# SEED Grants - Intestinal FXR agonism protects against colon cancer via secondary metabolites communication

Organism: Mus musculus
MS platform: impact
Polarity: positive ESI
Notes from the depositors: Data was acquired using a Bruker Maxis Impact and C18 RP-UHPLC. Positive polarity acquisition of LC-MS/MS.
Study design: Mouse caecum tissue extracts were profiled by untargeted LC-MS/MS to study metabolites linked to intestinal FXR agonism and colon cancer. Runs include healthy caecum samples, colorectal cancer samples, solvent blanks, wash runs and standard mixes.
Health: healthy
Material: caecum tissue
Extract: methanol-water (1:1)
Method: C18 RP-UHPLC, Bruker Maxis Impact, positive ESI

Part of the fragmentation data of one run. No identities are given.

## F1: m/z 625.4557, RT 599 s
strong (>30%): 622.031 623.033
medium (5-30%): 505.333 389.256 621.423 540.006 447.297 563.382 496.336 477.991 558.017 467.305 413.982 390.257 409.264
weak (<5%): 393.972 541.013 455.993 290.933 175.136 117.092 313.204 622.426 623.096 503.321 352.965 415.964 411.976 331.210 525.341 352.942 448.300 438.792 475.993 284.810 233.172

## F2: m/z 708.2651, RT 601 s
strong (>30%): 667.240 669.236 668.242
medium (5-30%): 651.208 671.219 667.747 670.234 708.264 687.255 685.251 668.744
weak (<5%): 653.206 333.068 317.035 433.119 686.287 595.140 299.029 611.166 688.242 461.059 651.258 629.208 649.430 279.133 229.060 370.088 652.210 420.311 123.117 579.521

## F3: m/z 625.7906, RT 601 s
strong (>30%): 623.033 622.030 624.032
medium (5-30%): 447.294 563.379 389.251 505.338 621.419 541.006 409.273 540.010 448.293 455.983 117.093 478.991 467.294 525.846 371.233 477.011 313.196 332.949 393.974 506.344 331.955 559.027 233.173
weak (<5%): 204.973 438.276 553.363 623.144 542.013 394.989 134.021 487.325 478.012 394.965

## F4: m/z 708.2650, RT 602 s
strong (>30%): 667.240 669.236 668.242
medium (5-30%): 651.211 685.244 670.242 708.273 671.224 668.735
weak (<5%): 687.242 653.214 672.228 669.738 652.222 667.324 667.746 471.341 631.187 611.155 384.084 411.320 288.176 667.454 333.069 134.019 317.032 436.121 613.180 629.171

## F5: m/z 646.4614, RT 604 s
strong (>30%): 505.334 621.416 578.518 579.515 563.374 389.252 438.289 467.314 409.271 447.295 448.295 331.215 371.236
medium (5-30%): 351.235 409.762 525.351 380.750 503.322 313.199 641.927 233.178 117.091 438.791 445.285 554.380 612.918 632.375 561.367 564.379 159.151 642.797 558.420 564.309

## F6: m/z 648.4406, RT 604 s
strong (>30%): 648.443 447.293
medium (5-30%): 505.340 578.512 438.292 621.423 563.377 579.509 389.248 467.312 380.249 622.417 390.247 117.088 331.206 448.297 313.202 409.276 233.177 564.392 554.869 496.841 371.233
weak (<5%): 496.325 255.163 429.281 487.324 555.893 583.409 445.271 467.820 612.912 637.062

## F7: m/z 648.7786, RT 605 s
strong (>30%): 648.775 621.419
medium (5-30%): 447.296 505.337 563.383 496.327 389.255 578.507 351.223 380.252 438.285 564.373 438.796 503.319 331.205 409.272 579.513 371.250 641.438 313.202 390.253 467.311 507.333 562.362 603.909 467.815 582.379 584.400 554.886 429.780 525.850 497.364 622.412

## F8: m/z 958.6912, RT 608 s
strong (>30%): 447.294 505.340 175.134 795.549 621.418 563.375 157.125 157.104 679.463 796.536 233.175 291.220 855.580 853.583 737.508 564.377 622.411 371.244 911.621
medium (5-30%): 284.810 117.090 176.137 506.338 559.446 854.596 206.140 235.158 797.553 798.570 738.522 249.172 739.499 115.077 680.461 332.261 912.630

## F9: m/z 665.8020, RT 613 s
strong (>30%): 563.375 447.293 621.416 389.253 371.247 505.331 380.245 467.311 448.291 409.257 351.225 117.093 622.421 525.352 496.332 663.502 648.431 438.796 233.177
medium (5-30%): 438.293 99.080 132.989 409.775 661.956 612.918 390.252 136.062 554.362 564.401 583.895 437.280 176.145 467.819 554.893 623.419

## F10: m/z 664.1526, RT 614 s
strong (>30%): 447.294 563.374 621.422 505.337 389.246 313.196 136.060 622.414
medium (5-30%): 496.832 117.091 439.291 496.330 467.827 233.176 380.243 438.792 438.287 603.418 409.761 255.163 175.135 467.312 401.271 371.231 320.241 409.263 516.838 496.267 506.340 96.910 612.403 526.363 546.372 83.088 503.311

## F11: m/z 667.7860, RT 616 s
strong (>30%): 667.789
medium (5-30%): 447.298 505.341 563.375 389.253 621.419 409.265 438.291 467.305 438.793 496.328 233.175 496.829 564.376 371.241 622.423 390.251 525.346 554.370
weak (<5%): 448.302 351.223 331.209 313.198 409.772 506.329 380.752 175.130 603.419 612.427 322.199 466.297 525.863 613.430

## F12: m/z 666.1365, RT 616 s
strong (>30%): 447.294 621.418 389.251 505.334 563.378
medium (5-30%): 175.132 233.171 622.418 380.249 313.194 331.212 371.244 390.257 554.374 117.090 496.326 409.264 467.814 467.308 438.288 506.337 525.352 448.299 255.157 291.219 612.409 495.324 351.225 197.112 583.388 429.280 438.792 496.829 157.125 564.388

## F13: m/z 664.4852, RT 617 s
strong (>30%): 447.293 505.336 563.379 621.427 389.250 622.422 175.132 233.175 506.344 438.291 564.381
medium (5-30%): 467.309 117.093 136.060 331.211 429.286 371.238 409.262 561.366 525.858 380.245 467.812 496.336 516.347 496.828 554.369 409.768 525.347 313.199 526.353 662.516 622.034 448.295

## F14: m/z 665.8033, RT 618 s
strong (>30%): 447.295 621.419 389.250 505.334 563.379 175.134 496.326 409.267 117.092 380.245 564.383 438.291 467.310 622.421
medium (5-30%): 233.174 331.211 313.198 506.338 371.243 448.301 429.278 351.222 525.853 255.158 487.326 496.829 603.411 409.776 115.075 503.317 554.878 554.374 561.366

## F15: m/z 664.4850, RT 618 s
strong (>30%): 505.338 447.296 389.251 563.380 621.427 175.133 622.424
medium (5-30%): 117.092 438.293 496.330 313.201 390.261 438.787 409.273 506.339 233.175 467.306 380.243 525.855 525.351 448.300 496.833 371.239 115.075 545.362 409.771 331.216 99.084 487.329 408.256 186.124 503.320

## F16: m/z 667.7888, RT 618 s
strong (>30%): 667.789
medium (5-30%): 447.293 563.375 389.252 621.419 505.333 409.270 438.287 467.307 380.247 496.333 313.203 331.207 448.297 622.427 233.175 525.357 496.830 506.340
weak (<5%): 117.092 314.201 390.256 525.854 449.299 438.795 583.384 612.413 503.324 487.325 467.809 545.368 554.373 255.155 322.203 439.288 186.130

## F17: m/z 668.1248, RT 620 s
strong (>30%): 668.125 505.338
medium (5-30%): 447.296 621.424 389.250 563.376 525.354 467.311 331.210 438.293 506.340 313.198 622.423 438.785 233.177 496.336 666.528 554.873 255.157 467.815 380.253 564.385 117.091 665.535 351.228 409.265 554.377 448.301 429.282 445.279 175.137 495.321 197.112 466.795
weak (<5%): 612.942

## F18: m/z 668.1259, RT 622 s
strong (>30%): 668.122 621.416 505.338
medium (5-30%): 447.292 409.270 563.378 525.354 438.287 311.296 438.787 389.256 467.314 554.873 175.133 554.367 583.378 666.530 351.229 564.389 458.808 612.410 583.905 555.374 331.211 467.812 159.144 448.290 504.318 371.242 565.391 458.319 661.484 582.905

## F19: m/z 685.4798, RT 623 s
strong (>30%): 505.333 621.420 447.287 679.464 175.133 438.285 233.175 563.380 496.328 331.207 389.250 467.303 313.201 680.460 525.850 554.369 603.400 117.092 622.422 409.271 583.396 380.241
medium (5-30%): 496.840 186.127 525.356 564.380 506.328 445.279 545.374 190.900 554.884 351.216 448.299

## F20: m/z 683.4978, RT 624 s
strong (>30%): 505.334 621.419 447.293 679.457 563.378 389.253 117.093 438.289 467.311 175.133
medium (5-30%): 233.179 438.788 506.345 496.325 564.382 429.283 409.273 380.246 448.300 554.370 561.362 197.112 351.227 291.214 409.768 331.217 680.458 371.240 677.451 467.814 611.903 400.757 338.165

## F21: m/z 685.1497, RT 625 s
strong (>30%): 389.250 679.460 447.293 563.377 505.339 621.424 175.135 496.332 448.298 438.289 157.122 467.812 371.241 117.094 233.174 380.245
medium (5-30%): 409.273 564.384 291.217 331.213 622.420 390.260 545.370 680.473 554.373 186.130 612.419 506.337 429.288 409.770 496.825 487.324 190.903 255.153 322.705 525.348

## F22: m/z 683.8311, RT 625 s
strong (>30%): 621.420 447.291 679.461 505.340 233.174 389.251 563.378 525.350 438.283 467.312 175.133 622.422 680.466 496.334 409.268
medium (5-30%): 117.091 564.380 429.280 351.234 503.318 438.793 313.194 380.753 331.212 506.342 108.088 467.820 448.304 409.770 603.413 255.159 583.388 157.123 387.240 661.442 371.232

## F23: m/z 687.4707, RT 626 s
strong (>30%): 687.468 447.293
medium (5-30%): 679.459 389.252 505.340 621.428 438.286 448.296 409.270 496.329 467.308 563.375 313.196 467.813 496.825 525.351 175.132 554.370 351.230 438.791 487.328 380.748 506.339 380.246 564.381 331.213 503.323 215.145 409.780 233.174 622.422 190.901 525.858 680.472 371.247 351.727

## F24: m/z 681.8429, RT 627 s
strong (>30%): 447.293 679.462 563.380 505.337 621.421 389.254 175.133 117.093
medium (5-30%): 506.345 409.263 622.429 525.352 545.374 233.177 487.321 429.284 438.292 371.242 467.313 331.213 554.380 564.370 380.246 448.304 115.074 603.405 468.310 215.163 496.343 186.124 255.157 390.253 560.503 313.195 467.810 197.117

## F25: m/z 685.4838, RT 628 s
strong (>30%): 447.294 679.467 505.335 563.379 621.419 389.251 438.286 175.134 496.332 467.314 233.178 525.354 622.423 380.247 409.273 564.384 331.210 117.092
medium (5-30%): 438.793 680.471 313.199 371.240 157.124 506.343 448.300 554.380 583.394 429.281 612.412 503.319 496.833 560.498 603.405 255.156 487.326

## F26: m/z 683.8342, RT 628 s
strong (>30%): 505.335 447.291 563.378 679.462 175.134 389.252 621.425 233.176 680.467 117.092
medium (5-30%): 331.206 467.309 496.329 313.202 380.246 622.418 564.384 448.292 506.345 467.810 390.259 409.767 487.329 525.856 409.270 351.227 255.160 603.411 496.846 574.886 445.281 438.789 371.244 438.293 291.215 677.441

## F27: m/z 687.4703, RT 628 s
strong (>30%): 687.471
medium (5-30%): 447.295 621.417 438.287 679.455 563.381 505.337 380.249 467.311 389.256 409.264 390.255 371.238 438.794 525.355 564.383 506.339 554.372 496.828 117.093 233.174 331.209 680.468 670.457 380.750 496.322 554.868 583.895 409.771 175.133 467.813 429.290 99.083 622.420 555.378 503.320

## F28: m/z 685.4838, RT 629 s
strong (>30%): 447.297 679.460 621.415 505.334 563.381 389.255 117.093 448.300 467.308 175.131 409.274 233.173 496.837 115.077 622.428 564.376 680.467
medium (5-30%): 545.366 438.787 438.289 506.341 380.253 331.208 503.317 525.350 157.121 390.257 197.115 380.749 554.370 429.289 661.461 583.898 409.769 487.325 439.297

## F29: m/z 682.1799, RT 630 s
strong (>30%): 505.336 679.462 389.253 117.092 621.422 447.294 233.174 563.382 438.288 175.133 331.207 680.470
medium (5-30%): 564.379 448.301 496.332 409.262 506.337 438.789 371.242 612.413 622.420 545.371 603.411 429.279 679.543 467.309 166.127 380.251 157.124 583.392 525.351 409.767 554.366 117.116 561.368 680.554

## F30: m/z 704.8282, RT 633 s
strong (>30%): 447.294 389.255 117.093 679.458 409.265 505.344 563.375 621.420 438.285 157.121
medium (5-30%): 622.425 612.911 467.811 506.341 496.827 351.229 380.249 564.376 175.138 681.466 467.309 299.075 437.780 574.393 284.803 529.093 255.158 176.140 507.365 273.176 331.213 233.174

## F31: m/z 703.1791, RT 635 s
strong (>30%): 447.297 679.465 621.413 117.090 389.250 563.378 233.172 505.336 438.286 680.460 313.194 564.380 506.347 496.328 467.309 157.122 583.403 429.285 448.297 409.264
medium (5-30%): 175.131 554.371 467.818 255.160 445.286 186.124 622.436 561.364 438.794 408.261 496.837 291.212 525.348 251.186 690.465 323.207

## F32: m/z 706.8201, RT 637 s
strong (>30%): 706.818 621.425 496.323
medium (5-30%): 563.378 409.265 679.458 447.292 505.335 389.253 467.813 331.208 554.373 467.308 233.174 390.254 622.431 525.855 438.294 409.770 380.245 175.135 680.466 186.123 554.877 380.749 525.352 429.277 487.323 496.836 524.340 632.429 351.728 603.405 506.331 564.373 503.312

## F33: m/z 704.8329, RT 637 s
strong (>30%): 389.251 505.336 621.415 447.294 679.464 563.379 409.271 438.288 680.462 564.378 467.314 380.251 175.133 622.424 496.326 554.373
medium (5-30%): 506.340 233.174 117.093 115.076 448.303 157.124 525.350 603.404 467.811 409.774 641.435 612.412 496.825 445.276 331.212 669.449 371.243 186.124 583.401 342.228

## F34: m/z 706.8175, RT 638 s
strong (>30%): 706.818
medium (5-30%): 447.296 621.421 679.460 525.351 563.377 438.287 467.311 389.253 496.833 496.332 380.248 505.338 331.211 409.261 680.462 438.789 351.230 583.894 525.849 495.271 233.175 506.336 117.093 390.259 387.246 564.381 622.423 448.303 437.281 495.321 554.368 313.201 603.409 640.924 175.133

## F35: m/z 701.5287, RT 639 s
strong (>30%): 621.421 447.293 679.465 563.381 505.332 389.252 117.091 175.133 525.354 233.176 467.315 438.289 496.331 554.372 371.239 409.265 680.465 622.421
medium (5-30%): 115.077 331.211 564.379 380.754 380.250 487.327 448.297 157.124 313.198 641.937 390.257 215.166 525.848 677.438 291.216 554.868 157.139 545.373

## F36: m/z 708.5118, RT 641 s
strong (>30%): 706.484 607.392 706.820 551.328 495.268 706.152 663.454 608.394
medium (5-30%): 552.333 496.278 664.460 439.207 553.337 447.301 563.383 497.275 380.240
weak (<5%): 564.378 554.882 679.475 609.399 448.309 467.301 665.456 505.326 438.798 400.762 680.467 389.258 525.857 467.819 524.854 496.337 157.120 505.369 642.436

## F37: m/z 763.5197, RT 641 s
strong (>30%): 101.071
medium (5-30%): 102.076 706.143 706.822 706.495 707.148 268.815 132.986 266.833 100.116 123.042 80.950 468.305 664.323
weak (<5%): 453.226 626.509 707.522 396.063 648.421 441.302 457.327 421.920 697.526 463.739 519.305 227.004 493.658

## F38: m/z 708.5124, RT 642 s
strong (>30%): 495.266 551.331 607.394 706.484 663.456 552.333 496.272 706.818 706.146 664.461
medium (5-30%): 608.399 439.203 609.404 553.339 665.471 440.207 383.142
weak (<5%): 497.271 563.377 621.427 708.519

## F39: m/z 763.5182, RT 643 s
strong (>30%): 101.073
medium (5-30%): 706.487 706.151 706.813 102.074 186.125 175.037 707.170 230.962 491.303 311.967 438.778 99.093 526.880 175.142 226.959 679.086 419.983 507.009
weak (<5%): 687.144 198.860 324.145 200.962 118.091

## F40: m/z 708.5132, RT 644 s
strong (>30%): 706.483 551.330 607.393 706.149 495.269 706.818 663.457 608.400
medium (5-30%): 664.453 552.340 496.268 439.203 553.331 708.510 332.214 621.436
weak (<5%): 609.392 665.469 497.336 497.270 438.793 525.851 496.337 383.152 612.944 448.296 176.142 607.470 607.937 162.051 342.216 118.093 680.461 328.975 117.079 344.766
